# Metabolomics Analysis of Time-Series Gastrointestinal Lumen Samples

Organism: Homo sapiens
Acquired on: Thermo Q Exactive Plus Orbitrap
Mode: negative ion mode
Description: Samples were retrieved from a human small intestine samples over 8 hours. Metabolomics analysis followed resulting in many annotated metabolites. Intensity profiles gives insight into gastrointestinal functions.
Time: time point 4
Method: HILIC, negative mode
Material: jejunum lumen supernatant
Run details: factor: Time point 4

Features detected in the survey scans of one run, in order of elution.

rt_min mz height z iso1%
0.05 100.932 1.9e6 - -
0.05 115.919 1.2e6 - -
0.09 115.919 1.3e6 - -
0.11 100.932 2.2e6 - -
0.11 115.919 1.1e6 - -
0.14 115.919 1.3e6 - -
0.25 115.919 1.3e6 - -
0.28 91.002 9.2e5 - -
0.30 115.919 1.2e6 - -
0.36 115.919 1.3e6 - -
0.41 144.922 7.0e5 - -
0.46 115.919 1.3e6 - -
0.47 144.922 7.2e5 - -
0.47 115.919 1.3e6 - -
0.52 115.919 1.4e6 - -
0.53 100.932 2.2e6 - -
0.60 100.932 2.3e6 - -
0.62 115.919 1.4e6 - -
0.62 144.922 7.1e5 - -
0.65 100.932 2.3e6 - -
0.68 115.919 1.4e6 - -
0.71 100.932 2.3e6 - -
0.71 144.922 7.2e5 - -
0.73 115.919 1.3e6 - -
0.73 144.922 6.9e5 - -
0.74 144.922 7.0e5 - -
0.75 100.932 2.2e6 1 0
0.80 144.922 6.9e5 - -
0.81 100.932 2.3e6 - -
0.83 115.919 1.4e6 - -
0.84 144.922 6.9e5 - -
0.87 115.919 1.1e6 - -
0.90 273.006 1.2e6 1 11
0.90 144.922 6.9e5 - -
0.91 115.919 1.1e6 - -
0.91 258.991 8.3e5 1 9
0.92 257.011 7.7e5 1 12
0.92 100.932 2.2e6 - -
0.94 115.919 1.3e6 - -
0.96 242.996 1.5e6 1 10
0.96 273.006 1.3e6 1 11
0.96 244.975 9.0e5 1 8
0.98 204.980 2.6e6 1 7
0.98 203.000 1.4e6 1 7
0.98 115.919 1.0e6 - -
0.99 188.985 9.7e6 1 6
1.01 194.959 1.0e6 - -
1.01 115.919 9.9e5 - -
1.02 283.027 1.4e6 1 13
1.03 230.996 3.9e6 1 8
1.03 270.991 1.4e6 1 11
1.04 216.980 1.3e6 1 8
1.05 100.932 2.6e6 - -
1.05 303.232 9.0e5 1 22
1.05 144.922 7.3e5 - -
1.05 245.011 9.5e5 1 10
1.06 274.986 2.4e6 1 9
1.08 352.085 2.9e6 1 17
1.09 187.006 1.1e6 1 7
1.09 115.919 1.1e6 - -
1.10 172.990 3.5e6 1 6
1.10 293.178 2.1e6 1 16
1.10 144.922 7.0e5 - -
1.10 211.096 7.4e5 1 12
1.13 265.147 8.7e6 1 13
1.13 126.903 1.9e6 - -
1.13 91.002 9.1e5 - -
1.14 287.835 8.7e5 - -
1.15 157.899 5.5e6 1 1
1.15 178.879 2.7e6 1 2
1.15 199.880 1.7e6 - -
1.15 274.986 8.6e5 1 10
1.17 115.919 7.6e5 - -
1.17 100.932 2.2e6 - -
1.18 190.964 1.2e7 1 6
1.19 317.032 3.6e6 1 12
1.19 270.991 9.8e5 1 11
1.22 192.980 3.2e6 1 6
1.22 339.264 1.1e6 1 21
1.22 115.919 1.1e6 - -
1.23 222.990 1.0e6 1 7
1.27 246.991 7.8e5 1 8
1.28 144.922 7.7e5 1 1
1.29 100.932 2.6e6 - -
1.29 339.198 7.7e5 1 20
1.32 126.903 7.6e7 - -
1.32 271.843 4.3e6 - -
1.32 299.874 2.9e6 1 2
1.32 380.712 1.6e6 - -
1.32 254.816 1.5e6 - -
1.32 276.798 7.9e5 - -
1.32 316.738 3.0e6 - -
1.32 226.829 2.1e6 - -
1.32 327.905 1.8e6 1 4
1.32 318.736 1.3e6 - -
1.32 252.001 7.1e5 2 27
1.34 173.985 8.9e6 1 5
1.34 91.002 9.9e5 - -
1.35 415.032 2.0e7 1 18
1.35 254.980 1.5e6 1 7
1.35 204.980 8.5e5 - -
1.36 325.183 2.9e6 1 18
1.36 115.919 7.5e5 - -
1.37 112.984 1.3e7 - -
1.38 311.167 3.8e6 1 18
1.38 188.001 2.4e6 1 7
1.38 227.055 9.2e5 1 10
1.39 367.157 7.9e5 1 20
1.40 297.152 2.4e6 1 17
1.40 415.032 1.7e7 1 19
1.41 244.003 1.8e6 2 24
1.42 219.013 3.1e7 1 8
1.42 208.984 6.6e6 1 6
1.42 129.018 4.9e6 1 5
1.42 100.932 3.4e6 - -
1.42 173.008 1.9e6 1 6
1.42 99.007 1.5e6 1 5
1.42 111.007 1.2e6 1 5
1.42 144.922 8.1e5 1 2
1.42 85.028 8.1e5 1 6
1.42 347.024 7.4e5 1 13
1.43 91.002 9.3e5 - -
1.44 195.028 8.1e5 1 9
1.44 333.027 7.8e5 1 13
1.44 144.922 7.3e5 - -
1.46 115.919 9.6e5 - -
1.47 192.980 3.2e6 1 6
1.47 259.009 1.6e6 2 24
1.49 163.038 1.6e6 1 10
1.50 429.048 4.1e6 1 19
1.50 187.096 3.8e6 1 10
1.50 258.007 1.9e6 - -
1.50 447.058 1.4e6 1 20
1.50 233.102 1.1e6 - -
1.50 191.000 7.1e5 - -
1.51 251.011 3.7e6 2 21
1.51 181.990 9.7e5 - -
1.51 138.054 8.9e5 - -
1.51 499.308 7.0e5 1 31
1.52 163.023 7.8e6 1 6
1.52 377.068 1.1e6 - -
1.52 152.994 8.4e5 - -
1.52 228.008 8.0e5 - -
1.52 413.162 1.1e6 1 20
1.52 61.987 8.2e5 - -
1.53 205.034 2.3e6 1 8
1.53 129.018 1.5e6 1 6
1.53 241.011 1.3e6 1 9
1.55 235.995 7.3e5 1 8
1.56 91.002 8.3e5 - -
1.56 61.987 8.5e5 - -
1.57 100.932 1.9e6 - -
1.57 115.919 8.8e5 - -
1.59 100.932 2.4e6 - -
1.60 144.922 8.4e5 - -
1.61 261.006 6.9e5 1 9
1.62 100.932 2.7e6 - -
1.62 179.056 2.0e6 1 7
1.62 115.919 1.2e6 - -
1.66 91.002 9.4e5 - -
1.66 129.018 1.1e6 - -
1.67 258.991 1.3e7 1 10
1.67 82.952 1.1e6 - -
1.70 85.028 4.2e6 - -
1.71 129.018 1.8e7 - -
1.72 100.932 2.1e6 - -
1.72 91.002 9.3e5 - -
1.72 85.028 4.8e6 1 5
1.72 251.011 3.9e6 2 20
1.76 129.018 2.0e7 1 6
1.76 85.028 5.3e6 1 4
1.76 100.932 1.8e6 - -
1.77 85.028 4.9e6 1 5
1.79 142.997 1.4e6 1 6
1.80 115.002 1.9e6 - -
1.80 377.068 9.7e5 1 19
1.80 228.008 7.3e5 2 24
1.81 239.030 1.2e6 1 10
1.81 173.008 1.1e6 1 7
1.83 100.932 2.3e6 - -
1.83 115.919 8.7e5 - -
1.85 161.044 1.6e6 1 8
1.85 144.922 7.0e5 - -
1.88 115.919 1.1e6 - -
1.89 100.932 2.4e6 - -
1.90 115.919 1.2e6 - -
1.92 103.038 2.0e6 1 5
1.95 100.932 2.7e6 - -
1.96 273.006 5.1e6 1 11
1.97 161.044 7.5e5 - -
2.00 100.932 2.6e6 - -
2.01 115.919 1.3e6 - -
2.02 219.050 2.1e6 1 9
2.02 91.002 8.8e5 - -
2.02 144.922 7.8e5 1 2
2.03 144.922 7.7e5 1 2
2.05 115.919 1.1e6 - -
2.10 179.033 9.2e5 - -
2.11 91.002 8.8e5 - -
2.13 115.919 1.1e6 - -
2.13 144.922 8.0e5 - -
2.14 131.033 1.1e6 1 6
2.16 129.018 1.3e6 1 7
2.17 61.987 9.3e5 - -
2.17 183.005 8.2e5 1 5
2.17 129.018 1.6e6 1 5
2.17 115.919 1.2e6 - -
2.18 147.028 1.0e6 1 6
2.19 61.987 5.9e6 - -
2.19 91.002 8.6e5 - -
2.19 61.987 7.5e6 - -
2.20 61.987 9.3e6 - -
2.21 100.932 2.3e6 - -
2.22 100.932 2.4e6 - -
2.22 146.964 1.3e6 - -
2.22 251.011 1.1e6 2 23
2.22 91.002 9.4e5 - -
2.22 245.894 7.0e5 - -
2.23 243.898 1.7e6 - -
2.23 495.306 1.7e6 1 29
2.23 193.034 1.3e6 1 7
2.23 432.310 1.1e6 1 28
2.25 61.987 3.2e7 1 0
2.28 100.932 2.3e6 - -
2.29 146.964 1.3e6 - -
2.29 134.893 7.4e5 - -
2.29 61.987 3.0e7 - -
2.31 225.062 5.5e6 1 9
2.31 61.987 2.5e7 - -
2.31 100.932 2.3e6 - -
2.33 91.002 8.8e5 - -
2.38 147.028 9.7e6 - -
2.38 100.932 2.7e6 - -
2.38 89.023 1.3e6 1 3
2.38 115.919 9.6e5 - -
2.38 129.018 9.2e5 - -
2.41 129.018 1.1e6 1 6
2.41 91.002 8.7e5 - -
2.41 147.028 1.2e7 1 6
2.41 183.005 2.8e6 1 6
2.42 193.034 1.8e6 1 7
2.42 144.922 7.5e5 - -
2.43 100.932 2.8e6 - -
2.45 91.002 8.9e5 - -
2.48 161.044 1.3e6 - -
2.48 115.919 1.1e6 - -
2.50 161.044 2.0e6 1 7
2.51 91.002 8.5e5 - -
2.53 432.310 1.5e6 1 30
2.53 115.919 1.2e6 - -
2.56 115.919 1.1e6 - -
2.57 100.932 2.4e6 - -
2.57 91.002 8.4e5 - -
2.59 115.919 1.3e6 - -
2.61 100.932 2.4e6 - -
2.61 91.002 8.3e5 - -
2.64 219.050 1.3e6 1 9
2.65 100.932 2.5e6 - -
2.67 115.919 1.2e6 - -
2.68 91.002 8.1e5 - -
2.68 144.922 7.5e5 - -
2.70 100.932 2.4e6 - -
2.74 115.919 1.4e6 - -
2.75 100.932 2.4e6 - -
2.76 91.002 8.5e5 - -
2.77 100.932 2.5e6 - -
2.79 131.033 7.1e5 - -
2.81 100.932 2.5e6 - -
2.81 131.033 1.1e6 - -
2.82 115.919 1.3e6 - -
2.82 144.922 7.2e5 - -
2.85 91.002 8.9e5 - -
2.87 115.919 1.4e6 - -
2.89 144.922 8.5e5 - -
2.90 100.932 3.1e6 - -
2.90 116.927 8.1e5 - -
2.92 131.033 2.7e6 1 5
2.93 191.072 2.9e6 1 6
2.93 231.930 1.6e6 - -
2.93 61.987 1.5e6 - -
2.93 144.922 9.5e5 1 2
2.93 91.002 8.8e5 - -
2.93 89.023 7.5e5 - -
2.93 190.075 7.5e5 1 6
2.94 100.932 3.6e6 - -
2.94 116.927 1.3e6 - -
2.94 515.303 1.2e6 1 29
2.94 258.019 1.2e6 2 24
2.95 116.927 1.3e6 - -
2.95 91.002 8.5e5 - -
2.95 103.038 7.9e5 1 5
2.97 100.932 3.5e6 - -
3.01 91.002 8.8e5 - -
3.03 124.039 6.9e5 1 8
3.05 91.002 8.4e5 - -
3.05 115.919 1.4e6 - -
3.06 144.922 8.3e5 - -
3.07 115.919 1.4e6 - -
3.07 91.002 8.7e5 - -
3.11 91.002 8.7e5 - -
3.12 178.049 2.7e6 1 10
3.12 100.932 2.6e6 - -
3.21 91.002 8.6e5 - -
3.21 115.919 1.4e6 - -
3.23 190.053 1.0e6 1 8
3.23 100.932 2.6e6 - -
3.29 177.039 1.1e6 1 7
3.30 213.016 1.3e6 1 6
3.36 91.002 8.8e5 - -
3.37 196.046 3.0e6 1 7
3.40 115.919 1.3e6 - -
3.43 100.932 2.7e6 - -
3.47 91.002 8.5e5 - -
3.52 177.039 9.8e5 1 7
3.55 323.097 1.1e6 - -
3.55 144.922 8.0e5 - -
3.56 100.932 2.7e6 - -
3.61 91.002 8.3e5 - -
3.61 115.919 1.4e6 - -
3.65 91.002 9.0e5 - -
3.74 91.002 8.7e5 - -
3.82 91.002 8.8e5 - -
3.83 446.290 6.0e6 1 28
3.86 115.919 1.1e6 - -
3.89 91.002 9.2e5 - -
3.96 168.029 1.3e6 - -
3.96 100.932 2.9e6 - -
3.98 115.919 1.5e6 - -
4.00 91.002 8.4e5 - -
4.03 144.922 8.6e5 - -
4.09 100.932 3.0e6 - -
4.09 91.002 9.2e5 - -
4.11 117.018 7.2e6 1 5
4.11 91.002 8.7e5 - -
4.15 91.002 8.7e5 - -
4.17 115.919 1.1e6 - -
4.17 91.002 8.7e5 - -
4.24 91.002 8.8e5 - -
4.27 149.044 9.8e5 - -
4.27 91.002 8.6e5 - -
4.28 100.932 2.6e6 - -
4.28 89.023 1.7e6 - -
4.31 91.002 8.8e5 - -
4.32 91.002 9.2e5 - -
4.32 149.044 3.3e6 1 6
4.32 113.023 1.9e6 1 6
4.32 71.012 1.8e6 - -
4.32 131.033 1.8e6 1 6
4.32 307.083 8.1e5 1 12
4.32 187.018 7.8e5 - -
4.33 89.023 4.2e6 1 4
4.33 61.987 8.4e5 - -
4.34 185.021 2.4e6 1 6
4.34 71.012 1.7e6 1 3
4.34 139.002 9.9e5 1 7
4.34 91.002 9.3e5 - -
4.38 482.293 4.0e6 1 30
4.49 195.051 9.2e6 1 8
4.51 448.305 4.2e6 1 28
4.54 91.002 1.0e6 - -
4.55 80.915 1.1e7 - -
4.55 78.917 1.0e7 - -
4.55 142.997 9.2e5 - -
4.56 80.915 1.2e7 - -
4.56 129.018 9.5e5 - -
4.56 303.680 7.8e5 - -
4.57 80.915 1.2e7 - -
4.57 91.002 1.1e6 - -
4.58 78.917 1.1e7 - -
4.58 71.012 8.1e5 - -
4.59 222.764 1.3e6 - -
4.59 270.945 2.2e7 1 7
4.59 224.762 8.9e5 - -
4.60 112.986 2.1e6 1 5
4.61 78.917 6.1e6 - -
4.61 482.293 3.3e6 1 27
4.62 129.018 4.8e6 - -
4.63 112.986 2.4e6 1 4
4.64 99.007 5.5e6 1 5
4.64 111.007 3.2e6 1 7
4.64 219.013 1.4e6 1 8
4.64 237.024 1.0e6 1 9
4.64 145.013 9.0e5 1 7
4.64 173.008 1.2e7 - -
4.64 142.997 6.8e6 1 6
4.64 129.018 4.9e6 1 6
4.64 347.024 3.8e6 1 14
4.64 191.018 1.8e6 - -
4.64 71.012 1.4e6 - -
4.64 85.028 1.3e6 1 6
4.66 83.012 7.5e5 - -
4.67 174.011 8.3e5 1 19
4.68 142.997 6.5e6 - -
4.68 99.007 5.3e6 - -
4.68 100.932 1.7e6 - -
4.68 365.035 1.4e6 1 14
4.68 61.987 7.4e5 - -
4.70 226.995 1.6e7 1 8
4.70 142.997 6.2e6 - -
4.70 129.018 4.1e6 - -
